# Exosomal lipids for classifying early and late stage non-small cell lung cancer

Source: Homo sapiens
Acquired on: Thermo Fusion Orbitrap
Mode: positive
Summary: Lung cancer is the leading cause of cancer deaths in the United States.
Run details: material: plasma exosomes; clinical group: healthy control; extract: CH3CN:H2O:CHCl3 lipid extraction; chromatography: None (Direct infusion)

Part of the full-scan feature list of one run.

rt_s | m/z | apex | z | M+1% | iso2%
68 | 437.186 | 4.8e4 | - | - | -
74 | 709.136 | 3.9e4 | - | - | -
74 | 208.170 | 3.1e4 | - | - | -
84 | 546.385 | 3.9e4 | - | - | -
84 | 346.222 | 3.8e4 | - | - | -
90 | 634.876 | 2.6e5 | - | - | -
90 | 573.161 | 4.2e4 | - | - | -
95 | 472.902 | 5.1e4 | - | - | -
95 | 669.180 | 4.2e4 | - | - | -
101 | 315.309 | 4.1e4 | - | - | -
101 | 1009.912 | 4.0e4 | - | - | -
101 | 229.199 | 3.5e4 | - | - | -
106 | 641.149 | 5.4e4 | - | - | -
106 | 465.218 | 5.1e4 | - | - | -
106 | 1023.774 | 4.7e4 | - | - | -
106 | 601.193 | 4.5e4 | - | - | -
111 | 1213.181 | 4.9e4 | - | - | -
111 | 200.165 | 3.7e4 | - | - | -
117 | 1213.263 | 4.4e4 | - | - | -
117 | 995.986 | 3.6e4 | - | - | -
122 | 540.889 | 6.1e4 | - | - | -
127 | 234.134 | 3.9e4 | - | - | -
144 | 786.601 | 6.9e5 | - | - | -
144 | 1001.792 | 5.6e4 | - | - | -
149 | 305.288 | 1.5e5 | - | - | -
149 | 284.258 | 1.3e5 | - | - | -
149 | 903.820 | 5.9e4 | - | - | -
149 | 304.261 | 4.2e4 | - | - | -
154 | 320.256 | 4.4e4 | - | - | -
160 | 634.437 | 4.9e4 | - | - | -
171 | 289.293 | 1.1e6 | - | - | -
171 | 239.149 | 7.8e5 | - | - | -
171 | 271.274 | 5.1e5 | - | - | -
171 | 354.337 | 2.4e5 | - | - | -
171 | 299.306 | 1.9e5 | - | - | -
171 | 486.327 | 1.2e5 | - | - | -
171 | 558.349 | 1.2e5 | - | - | -
171 | 376.319 | 1.2e5 | - | - | -
171 | 421.259 | 1.1e5 | - | - | -
171 | 566.463 | 9.5e4 | - | - | -
171 | 342.212 | 9.1e4 | - | - | -
171 | 504.302 | 8.3e4 | - | - | -
171 | 442.301 | 7.9e4 | - | - | -
171 | 470.296 | 7.7e4 | - | - | -
171 | 562.845 | 7.6e4 | - | - | -
171 | 553.459 | 7.4e4 | - | - | -
171 | 511.335 | 6.4e4 | - | - | -
171 | 478.311 | 6.3e4 | - | - | -
171 | 602.338 | 6.2e4 | - | - | -
171 | 653.503 | 5.6e4 | - | - | -
171 | 916.584 | 5.1e4 | - | - | -
171 | 734.453 | 5.0e4 | - | - | -
176 | 317.324 | 2.7e5 | - | - | -
176 | 200.237 | 1.9e5 | - | - | -
176 | 736.433 | 1.6e5 | - | - | -
176 | 369.384 | 1.4e5 | - | - | -
176 | 393.298 | 8.9e4 | - | - | -
176 | 518.819 | 7.9e4 | - | - | -
176 | 450.379 | 7.0e4 | - | - | -
176 | 606.871 | 6.6e4 | - | - | -
176 | 592.494 | 6.0e4 | - | - | -
181 | 201.089 | 8.3e4 | - | - | -
181 | 454.301 | 7.2e4 | - | - | -
181 | 312.290 | 6.9e4 | - | - | -
181 | 242.211 | 5.7e4 | - | - | -
181 | 186.149 | 5.6e4 | - | - | -
181 | 646.365 | 5.1e4 | - | - | -
187 | 459.416 | 1.4e5 | - | - | -
187 | 346.295 | 8.6e4 | - | - | -
187 | 597.449 | 6.0e4 | - | - | -
192 | 244.263 | 5.6e6 | 1 | 16 | 1
192 | 432.280 | 3.7e6 | 1 | 19 | 2
192 | 476.307 | 3.2e6 | 1 | 21 | -
192 | 520.333 | 2.4e6 | 1 | 23 | -
192 | 272.295 | 2.0e6 | 1 | 15 | -
192 | 529.462 | 1.7e6 | 1 | 36 | 5
192 | 564.359 | 1.6e6 | 1 | 25 | -
192 | 316.321 | 1.5e6 | - | - | -
192 | 304.285 | 1.1e6 | - | - | -
192 | 560.328 | 1.0e6 | 1 | 25 | -
192 | 604.354 | 9.6e5 | 1 | 24 | -
192 | 327.201 | 8.9e5 | 1 | 14 | -
192 | 516.302 | 8.3e5 | 1 | 22 | -
192 | 608.385 | 7.8e5 | 1 | 32 | -
192 | 786.601 | 7.6e5 | - | - | -
192 | 371.228 | 7.4e5 | 1 | 16 | -
192 | 472.275 | 6.9e5 | - | - | -
192 | 648.380 | 6.3e5 | 1 | 28 | -
192 | 332.316 | 4.7e5 | 1 | 16 | -
192 | 583.470 | 3.7e5 | 1 | 44 | -
192 | 692.406 | 3.7e5 | 1 | 37 | -
192 | 415.254 | 3.6e5 | - | - | -
192 | 283.175 | 3.5e5 | - | - | -
192 | 652.412 | 3.1e5 | 1 | 28 | -
192 | 564.447 | 2.8e5 | 1 | 29 | -
192 | 474.291 | 2.8e5 | - | - | -
192 | 906.710 | 2.7e5 | 1 | 49 | -
192 | 876.802 | 2.7e5 | - | - | -
192 | 808.585 | 2.7e5 | - | - | -
192 | 608.473 | 2.6e5 | 1 | 25 | -
